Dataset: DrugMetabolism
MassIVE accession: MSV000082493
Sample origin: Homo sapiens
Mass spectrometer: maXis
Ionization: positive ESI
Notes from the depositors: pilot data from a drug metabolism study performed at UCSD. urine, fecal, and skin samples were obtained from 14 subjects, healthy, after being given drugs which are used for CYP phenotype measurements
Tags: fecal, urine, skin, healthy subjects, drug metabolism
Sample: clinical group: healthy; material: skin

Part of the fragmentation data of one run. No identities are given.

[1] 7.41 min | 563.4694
**DOMINANT [above 50% of base peak]** 209.114 282.280 310.311
**MAJOR [20-50%]** 237.114 281.296 283.286 299.308 327.340 563.468
**MINOR [5-20%]** 293.176 309.318 311.319 328.337 561.456

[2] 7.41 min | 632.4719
**DOMINANT [above 50% of base peak]** 108.081 117.087 195.146 215.147 233.175
**MAJOR [20-50%]** 81.024 87.038 99.075 115.071 166.126 175.130 186.120 273.184 447.295

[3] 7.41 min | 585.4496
**DOMINANT [above 50% of base peak]** 585.446
**MINOR [5-20%]** 97.099 107.079 155.101 174.060 181.158 191.104 223.103 255.231 265.145 336.785 486.365 529.406 581.014

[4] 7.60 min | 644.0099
**DOMINANT [above 50% of base peak]** 644.012
**MINOR [5-20%]** 150.938 210.912 431.695 440.155 478.891 516.686 532.273 547.190 570.775 574.647 582.154 586.694 594.798

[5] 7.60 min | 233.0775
**DOMINANT [above 50% of base peak]** 233.076
**MINOR [5-20%]** 105.028 156.082 158.991 187.180 193.089 197.017 197.891 203.929 209.950 215.018 215.154 222.888 229.944

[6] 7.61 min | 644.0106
**DOMINANT [above 50% of base peak]** 644.007
**MINOR [5-20%]** 95.040 150.935 210.965 262.908 398.189 414.061 455.670 518.296 536.235 577.160 580.278 589.000 592.506

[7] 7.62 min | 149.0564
**DOMINANT [above 50% of base peak]** 149.056
**MAJOR [20-50%]** 105.028
**MINOR [5-20%]** 84.999 127.982 128.015 130.998 131.929 133.980
**TRACE [below 5%]** 102.008
